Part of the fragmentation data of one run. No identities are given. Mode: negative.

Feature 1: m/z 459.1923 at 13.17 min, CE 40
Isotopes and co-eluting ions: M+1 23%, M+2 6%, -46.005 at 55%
109.0911 → 31; 129.9074 → 32; 154.9480 → 100; 172.9569 → 32; 270.9279 → 32

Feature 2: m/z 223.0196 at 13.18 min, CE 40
89.0025 → 14; 149.0107 → 15; 199.8517 → 11; 223.0226 → 100

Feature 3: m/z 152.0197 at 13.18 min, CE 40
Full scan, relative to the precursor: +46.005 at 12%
132.0132 → 100; 133.0095 → 40; 149.1328 → 7; 152.0200 → 12

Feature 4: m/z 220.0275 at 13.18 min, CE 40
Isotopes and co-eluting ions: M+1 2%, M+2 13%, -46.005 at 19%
66.9450 → 1; 86.0107 → 2; 87.0069 → 3; 88.0061 → 5; 89.0028 → 7; 117.9291 → 3; 118.9265 → 2; 128.9193 → 1; 143.9253 → 4; 176.0200 → 1; 202.0176 → 2; 202.8519 → 2; 220.0273 → 100

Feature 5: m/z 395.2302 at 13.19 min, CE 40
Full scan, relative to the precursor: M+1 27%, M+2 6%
59.0140 → 100; 90.2117 → 6; 203.6958 → 8; 222.6862 → 7; 302.3064 → 9; 361.5951 → 7

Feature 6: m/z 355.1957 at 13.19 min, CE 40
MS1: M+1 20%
51.9621 → 5; 183.0128 → 35; 308.0463 → 6; 355.1961 → 100

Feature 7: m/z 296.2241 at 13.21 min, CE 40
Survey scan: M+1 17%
97.0173 → 32; 149.0103 → 18; 278.2162 → 33; 296.2264 → 100

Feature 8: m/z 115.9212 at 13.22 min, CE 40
99.9262 → 40; 100.9263 → 1; 115.9211 → 100

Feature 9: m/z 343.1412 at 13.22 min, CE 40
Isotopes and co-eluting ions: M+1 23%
99.9260 → 28; 107.0758 → 11; 115.9211 → 13; 141.9290 → 32; 142.9257 → 39; 155.0642 → 12; 177.9034 → 39; 302.3076 → 15; 343.1410 → 100

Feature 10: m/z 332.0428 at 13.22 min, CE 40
62.0270 → 25; 142.9250 → 85; 143.9255 → 31; 302.2981 → 44; 314.0312 → 60; 332.0410 → 100

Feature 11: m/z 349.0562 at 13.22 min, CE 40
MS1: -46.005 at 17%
114.0578 → 46; 202.7980 → 45; 217.0341 → 51; 218.0315 → 100

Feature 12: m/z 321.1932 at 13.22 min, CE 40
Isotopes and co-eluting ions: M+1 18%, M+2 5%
59.9674 → 1; 74.9910 → 3; 76.9704 → 44; 93.0016 → 1; 94.9810 → 9; 134.9944 → 4; 136.9735 → 3; 142.9253 → 1; 149.0101 → 2; 150.9896 → 8; 152.9685 → 4; 161.0089 → 1; 175.0196 → 1; 287.1512 → 7; 303.1825 → 40; 304.1837 → 1; 305.1621 → 6; 321.1930 → 100

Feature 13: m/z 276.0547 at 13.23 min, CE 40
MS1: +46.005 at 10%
80.9652 → 11; 130.0177 → 89; 131.0142 → 100; 142.9252 → 16; 143.9248 → 11; 144.0334 → 37; 145.0293 → 41; 232.0472 → 31; 244.0292 → 10; 250.1347 → 9; 258.0434 → 14; 276.0566 → 52

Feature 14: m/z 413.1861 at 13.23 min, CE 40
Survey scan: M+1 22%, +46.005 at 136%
59.0140 → 7; 88.9441 → 4; 154.9477 → 24; 168.9635 → 100; 186.9743 → 5; 413.1849 → 15

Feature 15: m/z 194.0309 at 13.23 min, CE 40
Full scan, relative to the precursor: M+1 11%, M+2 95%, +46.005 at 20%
51.4191 → 47; 53.1128 → 57; 59.0141 → 88; 63.1748 → 47; 84.1228 → 55; 114.6827 → 57; 124.3480 → 49; 126.5847 → 60; 130.0177 → 100; 148.7574 → 50; 182.7007 → 52

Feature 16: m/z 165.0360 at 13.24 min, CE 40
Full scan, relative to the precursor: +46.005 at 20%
69.6180 → 24; 81.0566 → 24; 110.7344 → 23; 120.1237 → 25; 145.0297 → 100

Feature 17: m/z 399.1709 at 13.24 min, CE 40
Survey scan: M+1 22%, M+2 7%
137.1129 → 1; 154.9146 → 1; 154.9479 → 100; 172.9581 → 9; 210.9559 → 1; 363.1510 → 2; 381.1617 → 4; 383.1368 → 2; 399.1706 → 10

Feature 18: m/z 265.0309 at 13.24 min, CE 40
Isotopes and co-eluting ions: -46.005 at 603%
129.9578 → 5; 131.0141 → 18; 133.0097 → 100; 142.9259 → 4; 214.9890 → 4; 221.0240 → 20; 247.0207 → 7; 265.0313 → 27

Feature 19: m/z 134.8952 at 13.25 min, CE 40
99.9263 → 5; 103.1245 → 1; 108.9886 → 1; 117.9203 → 1; 120.9783 → 1; 134.8951 → 100

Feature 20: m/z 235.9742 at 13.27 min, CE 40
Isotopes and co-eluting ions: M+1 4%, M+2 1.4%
59.0140 → 100; 60.0174 → 1; 191.9847 → 6; 208.9507 → 2; 235.9741 → 4

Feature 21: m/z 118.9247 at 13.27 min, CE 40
99.9264 → 2; 101.9242 → 4; 118.9247 → 100

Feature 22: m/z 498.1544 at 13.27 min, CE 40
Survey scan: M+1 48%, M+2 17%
129.1494 → 21; 167.8209 → 21; 210.9651 → 27; 244.7941 → 26; 269.9561 → 26; 288.9272 → 23; 302.2764 → 26; 414.1326 → 30; 438.1350 → 45; 456.1434 → 100

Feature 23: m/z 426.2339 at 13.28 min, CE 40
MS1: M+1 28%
79.9576 → 73; 135.0633 → 25; 223.8543 → 16; 302.2721 → 21; 302.3054 → 26; 426.2354 → 100

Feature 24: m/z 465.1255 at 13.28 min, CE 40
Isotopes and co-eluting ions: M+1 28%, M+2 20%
58.8884 → 43; 64.9364 → 40; 108.0699 → 46; 116.9289 → 100; 142.9252 → 51; 421.1196 → 58; 465.1229 → 57

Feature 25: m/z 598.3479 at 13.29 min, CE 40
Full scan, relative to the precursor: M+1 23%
128.0360 → 100; 198.0039 → 34; 199.0730 → 98; 302.2715 → 51; 302.3072 → 96; 598.3474 → 51

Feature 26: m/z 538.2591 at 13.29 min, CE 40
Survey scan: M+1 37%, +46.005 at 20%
78.7530 → 81; 78.9595 → 78; 90.2180 → 100; 92.3617 → 90; 101.1435 → 77; 104.4601 → 84; 107.0091 → 75; 112.5454 → 78; 167.7247 → 86; 168.0876 → 75; 264.6196 → 92

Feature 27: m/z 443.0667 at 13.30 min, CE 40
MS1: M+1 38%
50.8113 → 79; 79.6580 → 93; 90.2157 → 89; 239.4225 → 100; 297.2661 → 95

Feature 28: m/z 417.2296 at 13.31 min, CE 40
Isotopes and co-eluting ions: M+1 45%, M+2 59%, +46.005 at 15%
68.0613 → 32; 98.0017 → 40; 99.9262 → 84; 115.9214 → 51; 116.9287 → 44; 142.1709 → 31; 216.8545 → 44; 302.3071 → 62; 399.2115 → 38; 417.2279 → 100

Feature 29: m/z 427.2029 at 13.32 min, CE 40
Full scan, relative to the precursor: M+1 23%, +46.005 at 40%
53.7546 → 26; 72.1419 → 33; 75.6531 → 26; 76.9042 → 30; 182.9792 → 74; 309.5515 → 29; 314.4036 → 29; 427.2029 → 100

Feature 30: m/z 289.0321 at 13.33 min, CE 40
59.0142 → 16; 63.7860 → 11; 74.8556 → 11; 95.1859 → 9; 95.6392 → 9; 114.1678 → 11; 131.1809 → 10; 200.1604 → 11; 289.0337 → 100

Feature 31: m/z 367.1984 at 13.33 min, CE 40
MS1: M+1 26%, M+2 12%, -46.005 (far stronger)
80.9655 → 100; 142.9249 → 50; 241.2005 → 41

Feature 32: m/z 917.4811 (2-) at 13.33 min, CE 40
707.5610 → 30; 887.7915 → 31; 917.4777 → 100

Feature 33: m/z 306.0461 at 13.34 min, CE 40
130.0172 → 18; 131.0137 → 21; 174.0245 → 97; 175.0211 → 83; 244.0280 → 11; 262.0407 → 12; 288.0350 → 100; 302.2947 → 18; 306.0462 → 30

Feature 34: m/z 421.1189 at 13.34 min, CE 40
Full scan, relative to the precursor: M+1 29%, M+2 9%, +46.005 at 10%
55.9480 → 12; 98.9572 → 11; 99.9262 → 11; 100.8676 → 12; 251.9227 → 21; 312.3903 → 12; 386.0434 → 12; 421.1193 → 100

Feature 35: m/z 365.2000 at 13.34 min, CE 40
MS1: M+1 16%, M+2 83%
55.8510 → 22; 96.6112 → 24; 120.9775 → 100; 125.8040 → 23; 145.2507 → 21; 160.4689 → 25; 206.7296 → 24; 302.2970 → 38; 312.4609 → 32; 365.2001 → 33

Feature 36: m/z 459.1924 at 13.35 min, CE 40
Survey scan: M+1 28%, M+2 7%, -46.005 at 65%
154.9482 → 100; 214.9148 → 37; 302.2873 → 74; 352.9974 → 44; 399.1726 → 47

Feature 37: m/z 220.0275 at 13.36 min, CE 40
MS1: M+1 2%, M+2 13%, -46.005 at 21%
55.0066 → 2; 87.0066 → 1; 88.0061 → 5; 89.0023 → 8; 105.1442 → 1; 107.0131 → 2; 117.9288 → 3; 119.9244 → 1; 143.9256 → 4; 176.0191 → 2; 202.0166 → 2; 202.8527 → 2; 220.0273 → 100

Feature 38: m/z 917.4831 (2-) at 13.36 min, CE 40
148.6302 → 31; 158.6365 → 27; 210.8823 → 28; 360.1086 → 29; 457.9069 → 28; 624.4990 → 29; 917.4771 → 100

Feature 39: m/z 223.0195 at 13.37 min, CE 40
89.0027 → 13; 101.1306 → 10; 152.8029 → 9; 223.0233 → 100

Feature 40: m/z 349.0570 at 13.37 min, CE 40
101.1272 → 54; 218.0313 → 100; 346.8885 → 58

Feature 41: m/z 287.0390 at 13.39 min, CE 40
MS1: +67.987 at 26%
131.9270 → 15; 142.9260 → 17; 149.1310 → 16; 287.0390 → 100

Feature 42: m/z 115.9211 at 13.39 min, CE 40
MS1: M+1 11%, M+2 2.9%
99.9261 → 40; 100.9263 → 1; 115.9210 → 100

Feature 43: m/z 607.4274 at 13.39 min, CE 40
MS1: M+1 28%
59.0140 → 100; 70.8944 → 61; 308.7409 → 60; 428.4290 → 58; 547.4014 → 84

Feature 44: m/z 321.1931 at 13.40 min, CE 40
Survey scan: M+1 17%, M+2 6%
74.9910 → 4; 76.9703 → 43; 93.0017 → 2; 94.9809 → 8; 134.9944 → 4; 136.9741 → 2; 142.9258 → 1; 149.0100 → 2; 150.9893 → 9; 152.9685 → 4; 161.0098 → 1; 175.0224 → 1; 211.1524 → 1; 287.1513 → 6; 303.1824 → 41; 304.1841 → 2; 305.1613 → 6; 321.1930 → 100

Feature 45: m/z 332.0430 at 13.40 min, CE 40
52.0378 → 30; 65.0727 → 31; 67.0255 → 35; 83.9775 → 33; 111.0185 → 33; 142.9251 → 100; 175.8125 → 38; 272.8081 → 37; 288.0354 → 37; 314.0307 → 61; 332.0423 → 87

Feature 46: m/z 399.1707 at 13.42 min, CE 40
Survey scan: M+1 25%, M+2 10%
98.0011 → 1; 99.0089 → 2; 154.9479 → 100; 154.9792 → 1; 172.9581 → 7; 363.1486 → 1; 365.1286 → 1; 381.1617 → 3; 383.1393 → 1; 399.1696 → 11

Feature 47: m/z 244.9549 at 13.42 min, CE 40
69.9223 → 1; 141.9291 → 2; 142.9254 → 100; 143.9255 → 6; 144.9240 → 2; 244.9554 → 46

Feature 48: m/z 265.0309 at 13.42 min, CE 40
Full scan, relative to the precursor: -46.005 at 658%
55.9492 → 4; 64.9720 → 5; 78.1092 → 5; 131.0142 → 23; 133.0095 → 100; 142.9245 → 7; 164.1831 → 5; 193.0213 → 5; 221.0244 → 24; 247.0219 → 9; 265.0311 → 28

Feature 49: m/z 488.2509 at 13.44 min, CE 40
55.9143 → 67; 74.9596 → 57; 110.1286 → 56; 439.2720 → 72; 488.2539 → 100

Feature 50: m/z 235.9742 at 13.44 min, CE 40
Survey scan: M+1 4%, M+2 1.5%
59.0140 → 100; 60.0174 → 2; 191.9846 → 8; 208.9516 → 3; 235.9742 → 5

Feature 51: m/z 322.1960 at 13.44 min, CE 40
74.9909 → 3; 76.9703 → 38; 77.9698 → 9; 93.0014 → 2; 94.9811 → 7; 134.9941 → 3; 136.9745 → 2; 142.9252 → 4; 150.9898 → 6; 151.9891 → 4; 152.9687 → 3; 257.0850 → 1; 288.1518 → 8; 302.2959 → 2; 304.1843 → 43; 305.1626 → 5; 306.1625 → 6; 322.1947 → 100

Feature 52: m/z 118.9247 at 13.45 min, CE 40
99.9261 → 2; 101.9246 → 4; 102.9304 → 1; 110.0323 → 1; 118.9247 → 100

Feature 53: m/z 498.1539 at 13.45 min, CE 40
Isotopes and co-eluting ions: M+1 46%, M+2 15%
120.1278 → 15; 146.9572 → 13; 149.1221 → 18; 190.7967 → 17; 302.2726 → 18; 323.6795 → 18; 396.1226 → 30; 414.1273 → 17; 438.1328 → 55; 456.1418 → 100; 494.2401 → 17

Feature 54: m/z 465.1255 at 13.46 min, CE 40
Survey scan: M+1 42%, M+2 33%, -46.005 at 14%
58.0576 → 42; 70.1015 → 45; 116.9292 → 100; 140.8626 → 47; 421.1163 → 88; 465.1253 → 90

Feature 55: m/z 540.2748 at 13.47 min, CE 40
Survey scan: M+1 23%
78.9592 → 100; 198.9660 → 81; 243.8022 → 79; 540.2748 → 80

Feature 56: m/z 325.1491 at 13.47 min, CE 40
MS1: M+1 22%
52.8978 → 9; 54.0242 → 8; 57.9552 → 8; 173.8150 → 9; 183.0665 → 9; 255.7257 → 9; 261.1875 → 10; 302.2943 → 40; 307.1418 → 17; 325.1476 → 100

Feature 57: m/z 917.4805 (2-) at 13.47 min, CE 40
218.9909 → 19; 279.7394 → 21; 288.2193 → 23; 290.0891 → 23; 296.4490 → 25; 318.6644 → 21; 864.1259 → 25; 917.4778 → 100

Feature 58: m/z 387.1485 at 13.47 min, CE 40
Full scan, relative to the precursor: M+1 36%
59.0140 → 14; 108.9180 → 15; 116.9289 → 100; 117.9274 → 15; 302.2719 → 30; 302.3089 → 31; 343.1391 → 34; 387.1485 → 63

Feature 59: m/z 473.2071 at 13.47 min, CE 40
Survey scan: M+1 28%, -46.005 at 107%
107.9794 → 20; 130.9449 → 27; 255.1575 → 24; 302.2961 → 100; 379.8253 → 22; 423.1172 → 30

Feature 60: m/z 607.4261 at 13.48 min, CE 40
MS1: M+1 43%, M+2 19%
59.0138 → 100; 91.9473 → 43; 115.0117 → 40; 155.9154 → 45; 174.0541 → 46; 343.0896 → 41; 359.3745 → 41; 543.1246 → 50

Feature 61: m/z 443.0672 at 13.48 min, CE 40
67.0092 → 39; 73.0878 → 39; 93.0757 → 40; 115.9211 → 47; 177.9034 → 54; 282.2243 → 100; 443.0641 → 70

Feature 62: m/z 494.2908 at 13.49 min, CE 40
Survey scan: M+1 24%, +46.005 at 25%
78.9591 → 28; 83.8778 → 18; 100.1226 → 17; 104.8852 → 16; 149.1254 → 20; 279.2297 → 27; 297.2428 → 100; 302.2797 → 21; 378.9984 → 21; 462.3560 → 23; 494.2867 → 50

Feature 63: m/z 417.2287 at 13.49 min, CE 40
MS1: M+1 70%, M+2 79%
57.0637 → 86; 81.0823 → 66; 98.0011 → 77; 107.0159 → 85; 202.9632 → 74; 207.1485 → 65; 216.8528 → 84; 219.0678 → 74; 348.1169 → 75; 368.8524 → 81; 417.2279 → 100

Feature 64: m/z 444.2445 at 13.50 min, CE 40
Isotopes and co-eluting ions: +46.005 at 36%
116.9285 → 23; 159.9951 → 23; 262.7343 → 21; 302.2961 → 34; 444.2440 → 100

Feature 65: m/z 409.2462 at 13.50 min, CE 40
59.0140 → 98; 156.9750 → 57; 292.2813 → 61; 302.2751 → 61; 302.3065 → 100

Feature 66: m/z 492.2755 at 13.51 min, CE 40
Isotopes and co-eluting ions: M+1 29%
79.9910 → 19; 99.9667 → 17; 212.8932 → 21; 227.7360 → 21; 236.1187 → 21; 295.2287 → 100; 302.2823 → 37; 304.8761 → 19; 492.2752 → 23

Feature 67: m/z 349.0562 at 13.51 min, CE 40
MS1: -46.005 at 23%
109.9800 → 48; 144.1410 → 48; 207.1561 → 49; 302.3033 → 100

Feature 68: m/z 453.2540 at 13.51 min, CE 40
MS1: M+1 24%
59.0141 → 100; 64.8995 → 68; 73.0751 → 54; 186.1341 → 64

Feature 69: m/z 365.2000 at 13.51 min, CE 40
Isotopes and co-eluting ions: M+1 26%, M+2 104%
86.8908 → 23; 120.9774 → 100; 138.9881 → 28; 220.1471 → 28; 279.8548 → 26; 302.2989 → 39; 365.2047 → 43

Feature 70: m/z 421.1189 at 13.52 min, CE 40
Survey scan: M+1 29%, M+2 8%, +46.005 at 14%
65.0170 → 7; 99.1351 → 7; 233.9106 → 11; 234.9198 → 8; 236.8625 → 10; 237.8715 → 18; 251.9227 → 25; 261.9449 → 11; 312.3065 → 7; 400.3221 → 7; 421.1196 → 100

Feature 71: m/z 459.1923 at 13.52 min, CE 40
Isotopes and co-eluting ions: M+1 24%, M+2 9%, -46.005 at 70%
50.0128 → 14; 82.9776 → 16; 126.9973 → 18; 154.9476 → 100; 193.8060 → 17; 320.9243 → 20; 399.1695 → 28

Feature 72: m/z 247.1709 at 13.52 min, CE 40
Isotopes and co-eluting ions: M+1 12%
115.0211 → 34; 142.9253 → 100; 143.9250 → 20; 144.9238 → 19; 184.0849 → 17; 203.1802 → 15; 247.1728 → 92

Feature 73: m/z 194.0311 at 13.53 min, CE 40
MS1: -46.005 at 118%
59.0141 → 63; 66.9410 → 54; 103.9812 → 60; 130.0178 → 100

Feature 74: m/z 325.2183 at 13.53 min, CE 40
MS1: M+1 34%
56.9203 → 39; 101.1358 → 42; 107.9759 → 40; 112.1350 → 38; 202.9718 → 47; 281.2286 → 97; 302.2791 → 51; 307.1398 → 100

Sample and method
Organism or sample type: Mus musculus
Mass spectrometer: Thermo Q Exactive HF hybrid Orbitrap
Preparation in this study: Cortex ground in liquid nitrogen, extracted with 80% methanol, diluted to 53% methanol, centrifuged. Reversed-phase UHPLC (Hypersil GOLD aQ) on Q Exactive HF, positive and negative modes; Compound Discoverer 3.1.
Material: anterior cingulate cortex
Genotype: Shank3b knockout
This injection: treatment: KO; chromatography: Reversed phase; Thermo Hypersil GOLD aQ (100 x 2.1mm,1.9um)
Study: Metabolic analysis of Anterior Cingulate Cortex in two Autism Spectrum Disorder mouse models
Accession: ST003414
